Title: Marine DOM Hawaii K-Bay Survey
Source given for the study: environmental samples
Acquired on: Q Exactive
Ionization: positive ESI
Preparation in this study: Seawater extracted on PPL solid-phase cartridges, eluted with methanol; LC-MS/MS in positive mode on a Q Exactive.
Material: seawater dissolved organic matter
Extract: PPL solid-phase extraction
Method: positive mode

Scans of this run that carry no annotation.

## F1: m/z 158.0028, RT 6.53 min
78.9971 10
97.0075 41
106.9919 44
125.0024 100

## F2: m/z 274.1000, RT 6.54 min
84.9599 12
166.9951 100
167.9954 9
168.9745 14
173.0055 28
182.9900 98
183.9903 8
208.9543 6
210.9505 56
212.1639 7
228.9612 28
229.0285 6
246.9438 8
251.0887 78
252.0914 15

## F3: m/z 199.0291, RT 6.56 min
78.9972 4
97.0076 16
106.9919 47
125.0025 100
128.9506 7
146.9613 5
158.0029 47
176.0134 30

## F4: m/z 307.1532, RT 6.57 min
81.0699 13
95.0858 14
105.0698 12
107.0856 23
109.0651 13
119.0856 11
123.0802 11
133.1015 11
145.1015 10
147.0807 11
151.0757 48
157.1013 10
159.1165 11
161.0961 11
187.1113 12
189.1272 14
201.1266 14
207.1381 14
243.1385 14
247.1326 11
261.1485 29
266.1161 12
271.1689 25
289.1427 26
289.1792 22
290.1800 22
290.2119 14
307.1519 100

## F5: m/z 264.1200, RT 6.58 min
107.0858 5
119.0854 5
121.1013 4
154.9951 17
157.0108 7
159.1167 7
163.0757 5
173.0058 100
174.0057 7
174.9845 4
178.9711 5
187.1118 7
191.0703 39
201.1269 5
205.1221 6
209.0809 7
219.1383 6
222.9612 29
223.0947 10
229.1223 14
240.9708 4
241.1046 80
242.1066 13
246.1097 8
247.1329 26
264.1207 38

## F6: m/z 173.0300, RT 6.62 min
99.0033 11
122.0192 63
132.0036 19
150.0142 100
151.0180 5

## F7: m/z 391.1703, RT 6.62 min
149.0234 100
150.0269 9
167.0341 10
391.1687 11

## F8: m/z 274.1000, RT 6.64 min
84.9598 14
166.9952 100
167.9950 8
168.9743 13
173.0056 30
182.9901 95
183.9906 9
208.9548 4
210.9505 50
212.1647 15
228.9613 23
246.9428 6
251.0889 77
252.0910 15

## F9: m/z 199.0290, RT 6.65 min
78.9972 4
97.0076 16
106.9919 46
125.0025 100
128.9506 6
146.9612 5
158.0029 48
176.0133 31

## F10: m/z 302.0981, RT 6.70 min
121.1012 5
157.1010 5
166.9946 4
176.9797 5
182.9900 64
183.9911 6
194.9406 11
194.9900 60
195.9908 7
212.9510 7
243.1371 5
257.1533 4
261.0729 5
274.9386 5
279.0833 100
280.0860 19
285.1485 4

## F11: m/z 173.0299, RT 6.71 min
99.0032 11
122.0192 60
132.0035 20
150.0141 100
151.0179 4

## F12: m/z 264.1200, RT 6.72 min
135.0803 4
145.1010 5
154.9953 16
157.0111 5
158.9904 4
159.1165 6
163.0749 7
173.0057 100
174.0058 6
174.9852 4
187.1118 6
191.0701 45
201.1273 5
205.1226 5
209.0809 5
219.1374 7
222.9612 28
223.0944 7
229.1214 10
240.9712 4
241.1046 74
242.1061 14
246.1102 6
247.1330 26
264.1204 35

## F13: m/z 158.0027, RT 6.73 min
78.9972 10
97.0076 41
106.9919 44
125.0024 100

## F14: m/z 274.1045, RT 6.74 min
84.9597 9
154.9954 5
166.9951 100
167.9952 8
168.9745 11
173.0056 26
182.9900 96
183.9901 7
208.9548 5
210.9505 47
228.9612 22
246.9437 5
251.0888 72
252.0910 15
274.1046 8

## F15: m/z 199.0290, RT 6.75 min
78.9972 4
97.0076 16
106.9919 46
125.0025 100
128.9506 6
146.9613 5
158.0029 46
176.0134 29

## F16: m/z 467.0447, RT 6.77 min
134.0600 4
205.0709 8
218.0792 10
267.1103 16
297.1332 17
298.1364 4
317.1477 7
339.1310 9
340.1393 100
341.1422 23
467.0444 16

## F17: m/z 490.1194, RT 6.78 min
95.0493 4
107.0857 4
109.0527 5
110.0965 4
133.1010 5
135.0801 4
136.0758 9
151.0629 27
164.0706 79
165.0742 11
196.0973 5
282.0983 13
286.1309 54
287.1333 6
314.1271 12
318.1565 19
413.0349 100
414.0393 26
445.0605 39
446.0650 14
473.2176 5

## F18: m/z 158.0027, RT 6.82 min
78.9972 9
97.0076 40
106.9919 43
125.0024 100

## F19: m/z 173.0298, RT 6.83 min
99.0032 11
122.0192 63
132.0035 21
150.0141 100
151.0179 4

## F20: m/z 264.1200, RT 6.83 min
135.0805 5
154.9953 14
157.0110 7
161.0964 5
163.0750 7
173.0057 100
174.0049 7
187.1120 8
189.0912 4
191.0703 49
196.0217 4
205.0854 4
205.1221 5
209.0813 8
211.1118 4
219.1390 4
222.9611 22
223.0950 6
229.1223 15
233.0378 13
240.9710 6
241.1047 78
242.1062 16
246.1097 7
247.1329 31
264.1205 36

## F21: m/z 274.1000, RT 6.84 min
84.9598 11
154.9951 5
166.9952 100
167.9950 6
168.9742 12
173.0057 26
182.9900 97
183.9909 7
210.9505 44
228.9610 21
246.9437 6
251.0888 73
252.0914 14

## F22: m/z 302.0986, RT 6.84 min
176.9796 5
182.9901 66
183.9910 6
194.9413 11
194.9899 55
195.9917 5
212.9508 6
261.0722 5
274.9383 4
279.0834 100
280.0854 22
285.1477 5
285.1841 5
302.0999 4

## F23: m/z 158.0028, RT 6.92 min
78.9971 10
97.0075 40
106.9918 43
125.0024 100

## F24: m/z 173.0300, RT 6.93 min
99.0032 12
122.0192 62
132.0035 21
150.0142 100
151.0178 5

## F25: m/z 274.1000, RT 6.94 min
84.9597 10
166.9951 100
167.9951 9
168.9745 12
173.0057 26
182.9900 93
183.9903 9
210.9503 40
228.9611 20
246.9439 5
251.0888 73
252.0911 13

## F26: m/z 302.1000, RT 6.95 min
166.9952 5
172.1331 5
176.9797 6
182.9900 66
183.9912 5
194.9415 12
194.9900 63
195.9917 5
212.9516 7
243.1379 4
257.1536 4
261.0731 5
274.9382 5
279.0835 100
280.0858 19
302.0997 5

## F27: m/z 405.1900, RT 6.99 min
81.0699 7
83.0491 7
91.0544 6
93.0702 12
95.0853 8
99.0442 7
109.0645 9
109.1016 8
119.0858 10
121.1011 9
131.0858 9
135.0806 9
145.1016 8
157.1015 6
161.0965 9
165.0905 6
171.1164 8
203.1076 6
231.1767 6
309.1500 6
325.1800 10
343.1541 9
343.1934 8
345.1706 9
359.1819 7
387.1821 12
389.1955 9
405.1874 100

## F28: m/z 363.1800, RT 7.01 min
81.0701 7
107.0857 19
121.0647 8
133.1010 18
143.0858 7
149.0231 24
157.1012 7
159.0803 7
159.1170 7
161.0962 9
168.0653 9
179.1068 10
191.1063 7
229.1227 9
239.1429 16
257.1539 10
283.1668 10
299.1645 19
301.1436 10
317.1745 10
327.1584 20
328.1583 7
329.1752 23
345.1686 26
346.1710 19
347.1482 9
347.1862 9
363.1781 100

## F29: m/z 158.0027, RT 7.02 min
78.9972 9
97.0076 40
106.9919 43
125.0024 100

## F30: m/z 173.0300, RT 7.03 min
99.0033 11
122.0192 60
132.0036 20
150.0142 100
151.0179 4

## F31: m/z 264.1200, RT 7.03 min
154.9952 16
157.0108 8
173.0057 100
174.0051 7
174.9852 4
196.0217 5
219.1748 4
222.9610 23
223.0945 10
224.0477 5
240.9709 6
241.1047 80
242.1067 13
246.1107 8
247.1328 4
264.1205 39

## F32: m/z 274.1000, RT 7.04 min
84.9598 10
154.9948 4
166.9952 100
167.9954 8
168.9745 13
173.0058 28
182.9901 95
183.9904 8
210.9505 43
228.9611 20
246.9431 6
251.0889 79
252.0909 16

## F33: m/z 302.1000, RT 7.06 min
166.9954 6
172.1334 19
176.9791 4
182.9900 72
183.9915 5
194.9410 13
194.9900 64
195.9901 5
212.9513 7
217.9573 4
274.9386 4
279.0835 100
280.0858 22

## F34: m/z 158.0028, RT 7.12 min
78.9972 9
97.0076 40
106.9919 43
125.0024 100

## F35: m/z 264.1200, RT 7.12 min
154.9951 15
157.0111 7
173.0057 100
174.0054 7
222.9612 25
223.0945 8
240.9721 5
241.1047 78
242.1064 13
246.1100 8
264.1206 41

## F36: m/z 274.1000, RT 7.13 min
84.9599 10
136.0757 4
166.9952 100
167.9951 7
168.9743 13
173.0056 28
182.9900 96
183.9903 7
210.9507 45
228.9611 21
246.9441 7
251.0888 87
252.0911 17

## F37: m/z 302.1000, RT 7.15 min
166.9953 6
172.1333 6
176.9791 7
182.9901 69
183.9908 6
194.9409 11
194.9899 60
195.9914 6
212.9516 8
238.9460 4
274.9390 6
279.0836 100
280.0858 19
285.1193 6
302.0993 4

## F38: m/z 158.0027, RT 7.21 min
78.9972 9
97.0076 40
106.9919 44
125.0025 100

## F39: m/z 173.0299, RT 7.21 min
99.0033 11
122.0192 62
132.0035 20
150.0142 100
151.0179 5

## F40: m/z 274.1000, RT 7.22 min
84.9598 23
166.9952 100
167.9950 8
168.9745 13
173.0056 32
182.9901 90
183.9897 8
192.9391 5
208.9549 9
210.9507 96
214.1806 7
228.9613 47
229.0290 7
246.9436 12
247.1801 6
251.0889 72
252.0906 13
258.1129 9

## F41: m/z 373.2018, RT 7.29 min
81.0699 6
90.9769 5
121.1011 6
145.1017 5
153.0914 6
209.0962 6
211.1471 6
283.8964 5
327.1575 7
328.1537 8
333.1665 6
348.9070 5
361.0080 5
373.2007 100

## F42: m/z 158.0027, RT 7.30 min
78.9972 10
97.0076 42
106.9919 44
125.0024 100

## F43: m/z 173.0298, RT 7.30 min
99.0032 11
122.0192 61
132.0035 21
150.0142 100

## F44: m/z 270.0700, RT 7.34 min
105.0700 4
182.0600 4
210.0551 31
234.1465 12
238.0498 100
239.0529 21

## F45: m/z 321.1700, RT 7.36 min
81.0698 7
83.0493 7
107.0857 14
109.1013 8
123.0809 8
133.1011 11
143.0865 7
145.1009 8
147.1178 9
157.1006 8
159.1168 10
171.1168 6
173.1325 13
175.1122 8
179.1065 7
187.1118 10
189.1288 8
197.1325 10
243.1376 9
245.1172 9
257.1526 13
261.1483 11
275.1640 11
303.1591 20
303.1919 7
305.1404 18
305.1726 7
321.1678 100

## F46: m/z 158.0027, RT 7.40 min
78.9972 9
97.0076 40
106.9919 42
125.0024 100

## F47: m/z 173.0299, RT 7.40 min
99.0032 11
122.0192 62
132.0035 20
150.0142 100
151.0181 4

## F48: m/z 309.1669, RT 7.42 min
258.9362 16
268.9223 15
286.9316 100
291.1589 7
304.9429 9
309.1667 18

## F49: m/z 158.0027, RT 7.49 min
78.9972 9
97.0076 40
106.9919 42
125.0025 100

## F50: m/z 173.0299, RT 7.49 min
99.0032 11
122.0192 63
132.0035 20
150.0142 100
151.0179 4

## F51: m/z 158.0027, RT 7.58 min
78.9972 9
97.0076 41
106.9919 43
125.0025 100
